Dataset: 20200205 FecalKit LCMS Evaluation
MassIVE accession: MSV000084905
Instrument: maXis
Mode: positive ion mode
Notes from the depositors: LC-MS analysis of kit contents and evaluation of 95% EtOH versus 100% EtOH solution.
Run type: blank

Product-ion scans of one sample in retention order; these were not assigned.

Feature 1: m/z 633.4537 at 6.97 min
- (80.917, 61)
- (141.066, 69)
- (158.939, 61)
- (215.055, 67)
- (253.126, 67)
- (290.787, 67)
- (304.897, 63)
- (364.943, 75)
- (371.872, 73)
- (401.251, 109)
- (477.218, 67)
- (590.937, 63)
- (631.225, 67)
- (633.450, 1000)

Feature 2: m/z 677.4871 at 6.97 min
- (90.944, 91)
- (221.106, 103)
- (259.105, 109)
- (304.010, 91)
- (311.133, 106)
- (311.154, 94)
- (322.825, 89)
- (340.946, 130)
- (359.219, 115)
- (430.789, 106)
- (542.875, 130)
- (610.000, 124)
- (614.252, 94)
- (677.482, 1000)

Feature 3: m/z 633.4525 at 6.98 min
- (90.948, 49)
- (177.063, 65)
- (226.934, 58)
- (240.016, 47)
- (250.873, 58)
- (475.812, 44)
- (487.831, 46)
- (522.149, 47)
- (523.155, 56)
- (577.711, 55)
- (595.174, 46)
- (625.218, 53)
- (631.314, 61)
- (633.452, 1000)

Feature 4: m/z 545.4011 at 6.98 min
- (80.917, 106)
- (152.049, 65)
- (275.187, 68)
- (290.808, 61)
- (293.161, 48)
- (295.145, 55)
- (340.845, 41)
- (365.293, 50)
- (386.947, 46)
- (440.965, 40)
- (450.140, 46)
- (451.226, 56)
- (491.148, 48)
- (545.398, 1000)

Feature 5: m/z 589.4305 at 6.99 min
- (90.948, 27)
- (109.077, 37)
- (161.080, 34)
- (182.953, 27)
- (187.011, 36)
- (201.095, 27)
- (232.982, 28)
- (241.833, 33)
- (296.159, 64)
- (313.812, 28)
- (481.795, 27)
- (492.734, 30)
- (540.890, 41)
- (589.427, 1000)

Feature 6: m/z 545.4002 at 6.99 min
- (101.031, 40)
- (125.041, 48)
- (177.053, 50)
- (180.993, 58)
- (210.067, 53)
- (216.899, 60)
- (227.043, 43)
- (353.256, 46)
- (384.725, 47)
- (417.101, 44)
- (432.849, 41)
- (450.676, 59)
- (491.062, 48)
- (545.400, 1000)

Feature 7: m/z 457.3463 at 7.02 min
- (138.987, 58)
- (156.082, 64)
- (186.911, 43)
- (193.068, 49)
- (238.177, 56)
- (256.098, 89)
- (261.109, 46)
- (281.158, 52)
- (281.841, 66)
- (295.188, 43)
- (301.033, 43)
- (337.148, 58)
- (418.962, 59)
- (457.348, 1000)

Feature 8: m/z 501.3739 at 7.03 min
- (109.069, 45)
- (156.995, 49)
- (169.037, 47)
- (194.924, 49)
- (225.027, 59)
- (228.825, 51)
- (259.114, 49)
- (322.849, 52)
- (343.144, 49)
- (365.037, 59)
- (372.808, 60)
- (411.072, 52)
- (486.284, 47)
- (501.373, 1000)

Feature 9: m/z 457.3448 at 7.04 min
- (80.919, 172)
- (127.012, 44)
- (128.926, 45)
- (140.881, 52)
- (211.118, 70)
- (223.022, 54)
- (242.950, 64)
- (265.063, 47)
- (272.950, 51)
- (355.247, 48)
- (358.953, 48)
- (434.785, 45)
- (455.457, 48)
- (457.346, 1000)

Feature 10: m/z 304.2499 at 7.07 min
- (107.046, 71)
- (111.091, 67)
- (116.045, 94)
- (125.038, 61)
- (144.970, 63)
- (163.018, 53)
- (184.883, 65)
- (226.899, 63)
- (280.158, 40)
- (288.231, 67)
- (294.907, 90)
- (302.296, 141)
- (304.249, 1000)

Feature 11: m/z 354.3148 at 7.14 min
- (76.974, 232)
- (101.014, 106)
- (111.034, 224)
- (112.040, 98)
- (120.974, 109)
- (123.091, 117)
- (149.111, 131)
- (165.105, 123)
- (183.045, 101)
- (253.225, 112)
- (267.109, 117)
- (313.276, 187)
- (331.292, 1000)
- (354.316, 310)

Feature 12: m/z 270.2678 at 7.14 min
- (79.022, 99)
- (80.915, 83)
- (97.034, 89)
- (113.033, 182)
- (113.068, 86)
- (174.881, 78)
- (181.063, 107)
- (186.206, 76)
- (186.810, 76)
- (195.161, 133)
- (200.860, 76)
- (231.132, 115)
- (247.040, 99)
- (270.268, 1000)

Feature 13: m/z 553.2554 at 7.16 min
- (121.080, 148)
- (133.083, 109)
- (229.964, 127)
- (299.012, 120)
- (307.024, 135)
- (312.915, 104)
- (315.191, 117)
- (371.096, 117)
- (396.992, 101)
- (445.290, 114)
- (486.970, 109)
- (550.621, 353)
- (551.640, 236)
- (553.258, 1000)

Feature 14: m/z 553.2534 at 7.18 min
- (123.057, 42)
- (176.010, 35)
- (203.093, 47)
- (235.089, 36)
- (255.107, 36)
- (258.029, 40)
- (317.213, 47)
- (321.246, 41)
- (324.774, 49)
- (420.174, 39)
- (550.446, 43)
- (550.639, 108)
- (551.628, 65)
- (553.255, 1000)

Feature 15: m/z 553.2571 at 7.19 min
- (82.912, 56)
- (216.915, 59)
- (233.145, 74)
- (249.094, 56)
- (281.121, 59)
- (281.166, 56)
- (283.245, 56)
- (395.104, 51)
- (419.169, 98)
- (429.367, 55)
- (491.216, 52)
- (519.975, 63)
- (551.632, 257)
- (553.256, 1000)

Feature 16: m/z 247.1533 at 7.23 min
- (124.062, 1000)
- (125.065, 165)
- (148.066, 78)
- (165.093, 36)
- (166.092, 45)
- (169.082, 22)
- (185.028, 23)
- (185.111, 33)
- (190.104, 26)
- (194.113, 31)
- (207.115, 24)
- (212.125, 27)
- (213.122, 29)
- (247.152, 163)

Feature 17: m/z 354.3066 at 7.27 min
- (94.989, 90)
- (99.034, 69)
- (113.054, 160)
- (182.011, 72)
- (205.181, 84)
- (294.201, 84)
- (295.270, 98)
- (313.279, 190)
- (314.287, 97)
- (331.295, 1000)
- (332.300, 78)
- (333.309, 93)
- (349.301, 148)
- (354.307, 546)

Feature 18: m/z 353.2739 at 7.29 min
- (74.992, 234)
- (99.034, 539)
- (107.939, 199)
- (113.052, 140)
- (123.017, 190)
- (124.101, 153)
- (127.125, 150)
- (147.061, 156)
- (291.189, 143)
- (310.347, 178)
- (311.124, 146)
- (313.287, 411)
- (314.279, 452)
- (331.291, 1000)

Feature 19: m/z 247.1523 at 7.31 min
- (80.916, 25)
- (124.061, 1000)
- (125.066, 100)
- (140.054, 32)
- (148.060, 31)
- (148.074, 28)
- (149.067, 33)
- (167.067, 44)
- (193.064, 42)
- (194.113, 32)
- (203.119, 58)
- (204.874, 27)
- (206.121, 43)
- (247.151, 135)

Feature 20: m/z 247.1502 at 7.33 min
- (106.060, 38)
- (124.062, 1000)
- (125.063, 110)
- (137.057, 37)
- (148.065, 70)
- (165.093, 35)
- (185.109, 52)
- (187.013, 37)
- (189.098, 61)
- (194.116, 36)
- (206.125, 50)
- (212.124, 93)
- (219.947, 44)
- (247.152, 184)

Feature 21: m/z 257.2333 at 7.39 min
- (80.917, 178)
- (89.029, 107)
- (98.076, 112)
- (101.033, 88)
- (103.049, 105)
- (104.051, 75)
- (128.933, 83)
- (156.019, 117)
- (187.154, 100)
- (188.921, 85)
- (212.086, 80)
- (219.202, 80)
- (238.211, 88)
- (257.234, 1000)

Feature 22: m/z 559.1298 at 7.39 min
- (197.016, 54)
- (211.081, 47)
- (216.907, 42)
- (227.012, 45)
- (266.989, 42)
- (284.067, 43)
- (293.208, 89)
- (301.161, 45)
- (302.204, 43)
- (373.086, 47)
- (377.774, 43)
- (556.274, 49)
- (557.302, 40)
- (559.133, 1000)

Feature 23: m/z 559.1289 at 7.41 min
- (183.041, 28)
- (208.012, 21)
- (267.984, 18)
- (291.148, 18)
- (301.199, 67)
- (372.096, 20)
- (373.090, 45)
- (385.306, 21)
- (491.440, 21)
- (527.325, 23)
- (527.386, 18)
- (557.357, 21)
- (557.417, 23)
- (559.126, 1000)

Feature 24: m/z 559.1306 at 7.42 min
- (223.048, 11)
- (282.047, 11)
- (298.074, 9)
- (301.053, 11)
- (301.086, 8)
- (301.211, 33)
- (302.203, 9)
- (355.065, 12)
- (357.046, 8)
- (371.095, 15)
- (373.089, 12)
- (387.111, 8)
- (557.277, 13)
- (559.130, 1000)

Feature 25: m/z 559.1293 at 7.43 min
- (80.915, 11)
- (141.051, 6)
- (190.981, 11)
- (225.047, 6)
- (250.961, 7)
- (301.201, 41)
- (357.072, 12)
- (371.100, 7)
- (373.098, 20)
- (374.092, 8)
- (375.093, 9)
- (515.993, 7)
- (557.016, 7)
- (559.131, 1000)

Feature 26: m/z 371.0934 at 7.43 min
- (149.021, 119)
- (151.125, 78)
- (222.929, 88)
- (255.101, 108)
- (266.986, 76)
- (268.973, 80)
- (281.039, 97)
- (284.996, 296)
- (286.001, 101)
- (287.004, 134)
- (355.064, 1000)
- (356.061, 108)
- (357.051, 160)
- (369.185, 197)

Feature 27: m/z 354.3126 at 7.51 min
- (80.919, 148)
- (89.010, 177)
- (99.034, 101)
- (110.984, 141)
- (123.056, 160)
- (123.096, 113)
- (193.184, 139)
- (296.273, 183)
- (313.285, 365)
- (314.287, 167)
- (331.292, 1000)
- (332.296, 144)
- (335.817, 148)
- (354.308, 487)

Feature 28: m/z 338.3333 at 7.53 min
- (83.056, 122)
- (111.088, 177)
- (114.064, 214)
- (121.073, 97)
- (128.090, 125)
- (152.132, 130)
- (163.126, 110)
- (165.029, 100)
- (182.181, 130)
- (279.129, 117)
- (321.308, 439)
- (322.319, 100)
- (336.160, 132)
- (338.334, 1000)

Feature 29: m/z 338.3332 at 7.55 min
- (83.053, 99)
- (85.071, 166)
- (111.054, 168)
- (114.075, 135)
- (121.077, 155)
- (128.079, 101)
- (135.094, 91)
- (279.145, 193)
- (282.265, 126)
- (295.186, 104)
- (309.891, 104)
- (321.308, 428)
- (322.311, 101)
- (338.333, 1000)

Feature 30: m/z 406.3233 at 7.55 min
- (133.960, 105)
- (140.881, 127)
- (184.053, 105)
- (233.104, 92)
- (253.098, 121)
- (255.055, 97)
- (264.904, 113)
- (271.166, 146)
- (291.046, 94)
- (301.152, 97)
- (360.313, 291)
- (362.175, 100)
- (362.335, 121)
- (406.325, 1000)

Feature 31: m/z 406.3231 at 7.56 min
- (80.917, 56)
- (113.937, 58)
- (123.015, 64)
- (150.037, 60)
- (178.876, 70)
- (184.864, 62)
- (251.145, 51)
- (252.989, 56)
- (304.811, 45)
- (342.952, 43)
- (360.316, 139)
- (390.160, 79)
- (391.183, 62)
- (406.321, 1000)

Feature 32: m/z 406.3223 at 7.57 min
- (80.919, 87)
- (113.056, 89)
- (123.017, 87)
- (127.046, 81)
- (149.007, 81)
- (169.064, 77)
- (213.103, 100)
- (227.088, 91)
- (234.966, 81)
- (278.883, 87)
- (334.074, 98)
- (360.304, 108)
- (361.319, 93)
- (406.325, 1000)

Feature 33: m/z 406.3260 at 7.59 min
- (80.925, 94)
- (109.039, 85)
- (147.055, 90)
- (164.962, 85)
- (216.160, 85)
- (250.158, 99)
- (304.139, 83)
- (335.170, 83)
- (347.110, 90)
- (347.169, 145)
- (361.128, 88)
- (361.227, 122)
- (368.234, 83)
- (406.323, 1000)

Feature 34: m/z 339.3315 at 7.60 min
- (79.023, 774)
- (97.072, 854)
- (112.093, 520)
- (113.068, 587)
- (123.056, 654)
- (137.041, 534)
- (198.163, 560)
- (240.214, 493)
- (264.190, 534)
- (267.145, 587)
- (269.839, 1000)
- (281.127, 961)
- (323.306, 507)
- (337.161, 600)

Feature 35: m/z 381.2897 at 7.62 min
- (137.073, 87)
- (175.974, 85)
- (179.088, 66)
- (184.848, 70)
- (193.063, 103)
- (203.120, 70)
- (205.029, 72)
- (244.830, 78)
- (284.891, 120)
- (285.139, 70)
- (293.160, 83)
- (319.858, 81)
- (341.100, 74)
- (381.288, 1000)

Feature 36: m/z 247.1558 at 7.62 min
- (80.915, 29)
- (85.072, 35)
- (124.062, 1000)
- (125.064, 108)
- (148.063, 28)
- (165.094, 21)
- (189.095, 37)
- (206.131, 26)
- (247.153, 191)

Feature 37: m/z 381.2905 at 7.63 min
- (83.059, 102)
- (111.021, 95)
- (131.067, 93)
- (169.029, 90)
- (193.063, 93)
- (196.842, 93)
- (199.073, 106)
- (249.904, 90)
- (256.807, 129)
- (299.977, 108)
- (321.160, 147)
- (338.342, 153)
- (345.079, 111)
- (381.287, 1000)

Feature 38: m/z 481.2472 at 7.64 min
- (127.052, 559)
- (138.040, 529)
- (163.051, 515)
- (195.078, 574)
- (195.115, 618)
- (208.875, 515)
- (257.090, 574)
- (259.970, 706)
- (349.186, 544)
- (423.289, 721)
- (424.984, 515)
- (426.283, 603)
- (462.310, 1000)
- (479.251, 868)

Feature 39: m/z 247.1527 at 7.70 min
- (124.062, 1000)
- (125.065, 75)
- (148.067, 27)
- (165.092, 69)
- (189.094, 42)
- (206.126, 104)
- (247.153, 153)

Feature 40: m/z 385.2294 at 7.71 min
- (209.053, 89)
- (255.109, 195)
- (267.142, 104)
- (269.126, 99)
- (273.135, 102)
- (322.299, 130)
- (338.333, 156)
- (339.166, 86)
- (339.335, 135)
- (347.246, 94)
- (347.940, 96)
- (383.164, 133)
- (383.270, 216)
- (385.230, 1000)

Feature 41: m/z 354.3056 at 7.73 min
- (114.053, 168)
- (117.049, 91)
- (147.061, 204)
- (209.057, 98)
- (232.168, 98)
- (236.077, 151)
- (295.262, 106)
- (313.282, 426)
- (314.281, 126)
- (314.309, 93)
- (331.293, 1000)
- (332.293, 186)
- (349.302, 98)
- (354.311, 654)

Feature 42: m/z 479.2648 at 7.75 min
- (151.123, 128)
- (183.072, 98)
- (195.085, 86)
- (218.906, 174)
- (254.806, 88)
- (281.116, 91)
- (286.051, 88)
- (347.192, 93)
- (361.981, 93)
- (407.219, 88)
- (459.067, 88)
- (476.329, 101)
- (477.344, 128)
- (479.263, 1000)

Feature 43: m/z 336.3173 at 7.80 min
- (80.916, 174)
- (81.040, 174)
- (107.059, 163)
- (109.074, 398)
- (114.067, 195)
- (123.094, 212)
- (125.113, 163)
- (137.076, 188)
- (177.072, 165)
- (301.271, 260)
- (303.296, 144)
- (319.287, 1000)
- (321.305, 256)
- (336.315, 760)

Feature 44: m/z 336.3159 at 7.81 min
- (85.073, 284)
- (95.057, 332)
- (97.072, 262)
- (137.114, 213)
- (161.111, 193)
- (184.149, 210)
- (184.870, 260)
- (205.179, 207)
- (240.215, 227)
- (254.230, 221)
- (301.277, 376)
- (319.290, 619)
- (320.291, 406)
- (336.317, 1000)

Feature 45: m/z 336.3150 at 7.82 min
- (80.916, 268)
- (83.053, 235)
- (95.056, 374)
- (97.074, 308)
- (109.075, 414)
- (128.082, 232)
- (135.093, 202)
- (147.097, 195)
- (184.869, 351)
- (268.255, 195)
- (301.274, 235)
- (319.289, 659)
- (321.306, 659)
- (336.316, 1000)

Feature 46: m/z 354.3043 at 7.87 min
- (80.915, 146)
- (85.071, 210)
- (90.946, 125)
- (111.090, 100)
- (113.051, 335)
- (193.067, 112)
- (237.098, 100)
- (313.286, 656)
- (314.295, 96)
- (331.293, 1000)
- (332.296, 189)
- (333.290, 107)
- (349.301, 125)
- (354.310, 237)

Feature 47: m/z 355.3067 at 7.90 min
- (99.034, 130)
- (111.033, 114)
- (115.035, 173)
- (117.040, 102)
- (147.062, 122)
- (209.061, 86)
- (213.192, 102)
- (295.284, 98)
- (298.901, 106)
- (313.287, 204)
- (314.284, 108)
- (331.295, 1000)
- (332.293, 271)
- (355.309, 185)

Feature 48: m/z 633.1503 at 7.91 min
- (157.065, 114)
- (184.874, 114)
- (209.062, 126)
- (225.051, 114)
- (245.115, 123)
- (272.961, 123)
- (301.047, 139)
- (361.017, 132)
- (486.984, 129)
- (589.134, 123)
- (589.348, 114)
- (591.079, 117)
- (631.173, 161)
- (633.158, 1000)

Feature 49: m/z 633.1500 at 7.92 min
- (137.033, 41)
- (139.052, 39)
- (164.999, 45)
- (168.947, 53)
- (195.081, 43)
- (202.107, 49)
- (208.971, 40)
- (227.104, 39)
- (297.074, 39)
- (355.063, 44)
- (576.334, 48)
- (577.012, 46)
- (598.743, 41)
- (633.151, 1000)

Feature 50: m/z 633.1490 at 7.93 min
- (243.056, 14)
- (265.212, 18)
- (266.982, 19)
- (270.962, 17)
- (298.154, 15)
- (347.183, 14)
- (371.111, 17)
- (372.092, 19)
- (373.085, 29)
- (445.124, 16)
- (446.124, 20)
- (576.639, 14)
- (591.008, 19)
- (633.148, 1000)

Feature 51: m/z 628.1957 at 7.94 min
- (184.867, 147)
- (207.016, 277)
- (223.047, 297)
- (225.027, 307)
- (266.987, 221)
- (281.040, 151)
- (284.994, 231)
- (285.999, 183)
- (299.050, 135)
- (355.060, 514)
- (356.065, 215)
- (360.026, 122)
- (371.096, 1000)
- (372.088, 327)

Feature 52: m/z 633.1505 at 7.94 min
- (80.921, 7)
- (182.871, 6)
- (184.869, 9)
- (266.987, 8)
- (270.102, 6)
- (282.038, 8)
- (341.146, 9)
- (357.061, 11)
- (371.093, 10)
- (372.096, 17)
- (373.087, 20)
- (374.087, 10)
- (447.112, 13)
- (633.150, 1000)

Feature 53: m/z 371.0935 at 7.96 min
- (123.055, 198)
- (265.007, 141)
- (266.987, 530)
- (267.993, 201)
- (268.991, 162)
- (284.998, 314)
- (285.992, 168)
- (331.295, 132)
- (355.061, 1000)
- (356.058, 291)
- (369.102, 150)
- (369.176, 210)
- (369.421, 162)
- (371.098, 171)

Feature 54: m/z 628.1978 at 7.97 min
- (207.015, 197)
- (223.048, 375)
- (225.040, 259)
- (266.988, 511)
- (281.033, 188)
- (284.999, 290)
- (297.070, 247)
- (298.067, 306)
- (355.062, 843)
- (371.095, 1000)
- (372.092, 660)
- (373.089, 287)
- (429.084, 330)
- (445.115, 406)

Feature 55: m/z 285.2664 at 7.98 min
- (97.072, 134)
- (107.059, 94)
- (123.016, 196)
- (123.989, 101)
- (127.051, 116)
- (137.116, 90)
- (145.098, 99)
- (156.965, 97)
- (159.115, 191)
- (219.176, 99)
- (223.114, 106)
- (229.208, 101)
- (231.067, 106)
- (285.268, 1000)

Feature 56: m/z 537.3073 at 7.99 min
- (111.092, 65)
- (161.074, 90)
- (163.054, 57)
- (176.991, 59)
- (183.125, 59)
- (251.113, 106)
- (271.082, 62)
- (287.000, 60)
- (305.127, 83)
- (307.143, 67)
- (308.145, 59)
- (481.531, 65)
- (535.305, 75)
- (537.308, 1000)

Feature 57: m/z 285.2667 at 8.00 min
- (75.012, 78)
- (97.072, 157)
- (101.033, 78)
- (103.049, 165)
- (111.055, 70)
- (125.063, 96)
- (135.094, 68)
- (159.055, 74)
- (209.059, 70)
- (216.900, 106)
- (240.218, 74)
- (245.011, 92)
- (265.245, 72)
- (285.266, 1000)

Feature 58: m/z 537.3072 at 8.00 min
- (123.017, 269)
- (149.078, 146)
- (161.075, 152)
- (223.051, 180)
- (237.092, 155)
- (266.994, 152)
- (300.815, 161)
- (341.095, 139)
- (371.090, 209)
- (416.193, 142)
- (462.698, 171)
- (535.321, 152)
- (535.430, 244)
- (537.307, 1000)

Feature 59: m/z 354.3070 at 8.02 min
- (76.972, 92)
- (89.016, 167)
- (97.070, 108)
- (101.014, 149)
- (135.061, 122)
- (165.079, 114)
- (186.866, 114)
- (239.076, 102)
- (313.280, 473)
- (314.287, 167)
- (331.296, 1000)
- (332.298, 137)
- (352.336, 102)
- (354.311, 637)

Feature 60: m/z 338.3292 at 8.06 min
- (82.915, 50)
- (83.055, 75)
- (97.072, 112)
- (111.054, 55)
- (142.100, 54)
- (163.124, 48)
- (181.136, 36)
- (212.187, 54)
- (223.079, 40)
- (244.838, 39)
- (303.300, 58)
- (319.284, 50)
- (321.302, 98)
- (338.334, 1000)

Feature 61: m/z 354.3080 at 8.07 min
- (74.993, 76)
- (82.913, 85)
- (89.013, 83)
- (97.073, 75)
- (113.052, 141)
- (115.936, 58)
- (123.014, 72)
- (251.263, 61)
- (313.281, 334)
- (314.287, 162)
- (331.291, 1000)
- (332.293, 237)
- (333.297, 58)
- (354.313, 539)

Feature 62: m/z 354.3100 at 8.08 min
- (80.918, 50)
- (97.038, 40)
- (99.033, 124)
- (101.014, 123)
- (117.049, 39)
- (129.048, 43)
- (131.065, 63)
- (295.280, 63)
- (313.283, 259)
- (315.281, 48)
- (331.294, 1000)
- (332.297, 168)
- (352.179, 43)
- (354.311, 422)

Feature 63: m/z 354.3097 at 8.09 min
- (81.045, 109)
- (90.947, 104)
- (99.032, 152)
- (101.015, 172)
- (113.053, 349)
- (117.049, 172)
- (127.067, 177)
- (265.125, 147)
- (295.270, 233)
- (313.280, 433)
- (331.184, 111)
- (331.293, 1000)
- (332.297, 213)
- (354.312, 653)

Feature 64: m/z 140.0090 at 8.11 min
- (80.917, 140)
- (116.944, 53)
- (118.940, 56)
- (140.008, 1000)

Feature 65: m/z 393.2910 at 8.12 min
- (80.918, 47)
- (181.064, 50)
- (191.051, 39)
- (206.015, 73)
- (210.033, 47)
- (215.018, 45)
- (226.142, 40)
- (278.098, 50)
- (316.747, 46)
- (358.755, 55)
- (391.074, 44)
- (391.175, 78)
- (391.218, 49)
- (393.288, 1000)

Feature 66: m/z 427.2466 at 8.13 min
- (123.007, 116)
- (140.880, 122)
- (164.963, 262)
- (178.981, 212)
- (196.988, 157)
- (199.970, 134)
- (248.062, 172)
- (269.171, 128)
- (347.225, 119)
- (351.161, 119)
- (386.976, 192)
- (393.286, 122)
- (425.219, 134)
- (427.247, 1000)

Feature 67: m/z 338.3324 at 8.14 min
- (82.044, 168)
- (85.073, 86)
- (95.057, 179)
- (97.071, 88)
- (114.070, 147)
- (125.075, 101)
- (128.084, 155)
- (184.870, 168)
- (203.039, 103)
- (205.189, 125)
- (268.884, 110)
- (279.268, 103)
- (321.302, 300)
- (338.333, 1000)

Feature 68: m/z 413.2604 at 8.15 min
- (123.020, 142)
- (124.063, 108)
- (137.073, 108)
- (184.871, 195)
- (216.907, 105)
- (219.975, 108)
- (237.093, 124)
- (255.107, 111)
- (292.960, 177)
- (301.129, 183)
- (357.155, 118)
- (376.205, 118)
- (411.188, 133)
- (413.260, 1000)

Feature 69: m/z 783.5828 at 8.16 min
- (122.073, 101)
- (123.016, 95)
- (131.075, 93)
- (246.966, 93)
- (309.127, 112)
- (351.266, 98)
- (393.289, 1000)
- (394.296, 398)
- (413.263, 439)
- (414.258, 93)
- (418.724, 101)
- (633.393, 98)
- (749.101, 114)
- (780.539, 95)

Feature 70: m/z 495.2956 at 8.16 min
- (91.001, 81)
- (112.936, 106)
- (125.108, 87)
- (177.073, 148)
- (185.082, 89)
- (199.128, 77)
- (267.075, 83)
- (283.142, 79)
- (329.802, 98)
- (351.129, 87)
- (377.266, 121)
- (457.001, 79)
- (478.357, 119)
- (495.296, 1000)

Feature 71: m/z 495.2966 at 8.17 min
- (80.917, 41)
- (123.093, 47)
- (136.985, 35)
- (140.067, 53)
- (162.887, 46)
- (184.872, 53)
- (193.066, 39)
- (205.902, 37)
- (226.938, 36)
- (266.099, 44)
- (295.086, 39)
- (333.799, 38)
- (493.203, 53)
- (495.298, 1000)

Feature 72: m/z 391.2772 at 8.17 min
- (82.914, 89)
- (95.053, 47)
- (107.942, 63)
- (113.106, 122)
- (139.052, 55)
- (149.001, 1000)
- (150.004, 90)
- (151.007, 97)
- (167.015, 250)
- (291.996, 46)
- (300.052, 92)
- (333.163, 84)
- (389.191, 43)
- (389.297, 99)

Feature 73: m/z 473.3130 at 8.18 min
- (107.937, 113)
- (113.030, 108)
- (123.054, 130)
- (184.870, 234)
- (229.090, 108)
- (249.052, 361)
- (250.059, 135)
- (268.926, 118)
- (305.120, 412)
- (306.126, 210)
- (361.185, 1000)
- (417.249, 263)
- (471.194, 113)
- (473.318, 521)

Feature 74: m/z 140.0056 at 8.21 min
- (80.916, 184)
- (98.932, 69)
- (126.941, 223)
- (140.008, 1000)

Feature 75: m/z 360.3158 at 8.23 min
- (97.039, 137)
- (100.994, 36)
- (151.947, 42)
- (165.853, 42)
- (183.046, 55)
- (184.871, 73)
- (191.014, 53)
- (221.053, 64)
- (232.162, 53)
- (261.132, 36)
- (300.835, 44)
- (301.217, 41)
- (315.128, 58)
- (360.315, 1000)

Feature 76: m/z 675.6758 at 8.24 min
- (95.055, 26)
- (97.074, 57)
- (114.065, 68)
- (135.096, 48)
- (177.142, 23)
- (226.199, 35)
- (282.264, 54)
- (303.291, 102)
- (304.299, 22)
- (321.305, 97)
- (322.313, 89)
- (338.332, 1000)
- (339.336, 211)
- (340.342, 44)

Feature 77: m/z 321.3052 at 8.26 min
- (95.052, 115)
- (97.073, 239)
- (98.070, 82)
- (109.042, 107)
- (109.076, 122)
- (121.060, 103)
- (121.079, 107)
- (125.098, 85)
- (135.095, 105)
- (137.111, 113)
- (168.117, 82)
- (303.289, 194)
- (319.288, 105)
- (321.304, 1000)

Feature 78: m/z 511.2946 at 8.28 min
- (80.916, 268)
- (113.032, 99)
- (125.061, 115)
- (164.063, 102)
- (184.868, 106)
- (251.114, 104)
- (273.146, 102)
- (295.129, 102)
- (339.188, 122)
- (381.755, 106)
- (429.112, 97)
- (482.826, 109)
- (509.263, 106)
- (511.294, 1000)

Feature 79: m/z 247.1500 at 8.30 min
- (124.062, 1000)
- (125.065, 134)
- (148.062, 42)
- (149.063, 26)
- (206.121, 54)
- (247.153, 134)

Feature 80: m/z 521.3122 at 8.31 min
- (82.913, 70)
- (99.015, 70)
- (113.037, 74)
- (123.058, 120)
- (156.930, 74)
- (160.021, 86)
- (209.068, 72)
- (247.157, 70)
- (255.114, 72)
- (337.245, 72)
- (361.107, 79)
- (437.373, 72)
- (519.400, 164)
- (521.317, 1000)

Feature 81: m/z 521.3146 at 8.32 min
- (95.055, 595)
- (123.063, 892)
- (152.131, 635)
- (185.026, 459)
- (207.083, 459)
- (234.183, 581)
- (250.097, 527)
- (267.256, 459)
- (283.036, 568)
- (374.974, 473)
- (459.127, 500)
- (506.019, 486)
- (518.409, 527)
- (519.254, 1000)

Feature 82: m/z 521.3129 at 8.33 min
- (123.095, 58)
- (137.036, 52)
- (174.085, 48)
- (228.016, 61)
- (271.304, 51)
- (287.101, 47)
- (291.149, 73)
- (291.223, 61)
- (317.004, 61)
- (402.816, 54)
- (464.365, 52)
- (519.343, 114)
- (519.392, 96)
- (521.311, 1000)

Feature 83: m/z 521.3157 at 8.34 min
- (90.948, 155)
- (95.056, 177)
- (132.967, 89)
- (251.067, 91)
- (267.102, 91)
- (298.329, 105)
- (337.132, 93)
- (349.156, 139)
- (350.802, 93)
- (392.821, 93)
- (505.451, 127)
- (518.380, 114)
- (519.380, 125)
- (521.314, 1000)

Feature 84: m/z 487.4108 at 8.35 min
- (153.004, 143)
- (181.138, 127)
- (198.993, 136)
- (214.966, 117)
- (225.879, 162)
- (239.958, 117)
- (273.066, 140)
- (287.041, 127)
- (289.191, 120)
- (361.774, 169)
- (375.018, 127)
- (375.315, 133)
- (484.201, 120)
- (487.406, 1000)

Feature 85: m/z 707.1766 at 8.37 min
- (149.021, 167)
- (251.145, 142)
- (314.742, 139)
- (326.158, 135)
- (381.214, 135)
- (405.253, 139)
- (415.133, 139)
- (417.202, 139)
- (526.239, 184)
- (674.820, 146)
- (689.729, 170)
- (703.491, 146)
- (705.487, 139)
- (707.168, 1000)

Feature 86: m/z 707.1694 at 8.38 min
- (125.069, 67)
- (149.038, 67)
- (153.108, 75)
- (173.064, 67)
- (191.085, 65)
- (194.985, 65)
- (197.063, 88)
- (245.106, 72)
- (271.100, 65)
- (289.130, 68)
- (313.138, 70)
- (387.076, 80)
- (636.959, 72)
- (707.173, 1000)

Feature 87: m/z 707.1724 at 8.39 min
- (175.012, 29)
- (206.008, 26)
- (253.093, 26)
- (293.117, 26)
- (395.189, 27)
- (412.858, 32)
- (415.073, 27)
- (430.086, 56)
- (431.078, 39)
- (469.165, 31)
- (554.729, 28)
- (668.995, 26)
- (705.507, 36)
- (707.169, 1000)

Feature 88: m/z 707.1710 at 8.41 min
- (209.016, 13)
- (223.053, 20)
- (282.038, 13)
- (298.071, 11)
- (300.062, 11)
- (360.044, 10)
- (371.095, 11)
- (373.087, 12)
- (374.096, 14)
- (431.083, 14)
- (447.115, 16)
- (705.396, 11)
- (705.484, 13)
- (707.170, 1000)

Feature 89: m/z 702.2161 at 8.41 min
- (207.015, 359)
- (223.048, 846)
- (281.039, 954)
- (283.040, 382)
- (284.998, 398)
- (297.065, 375)
- (299.051, 814)
- (355.064, 869)
- (371.090, 1000)
- (372.091, 417)
- (373.089, 625)
- (429.079, 684)
- (445.117, 753)
- (446.113, 448)

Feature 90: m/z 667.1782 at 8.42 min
- (149.024, 253)
- (207.014, 280)
- (225.025, 200)
- (266.987, 405)
- (324.976, 147)
- (341.007, 376)
- (355.059, 557)
- (357.069, 203)
- (359.027, 728)
- (360.024, 347)
- (401.980, 176)
- (429.083, 1000)
- (430.081, 419)
- (431.087, 317)

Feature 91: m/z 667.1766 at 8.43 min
- (225.028, 135)
- (226.025, 139)
- (239.079, 206)
- (284.998, 135)
- (324.975, 139)
- (329.148, 131)
- (341.015, 233)
- (355.066, 460)
- (356.067, 345)
- (359.019, 319)
- (360.020, 276)
- (429.086, 1000)
- (430.087, 233)
- (431.084, 405)
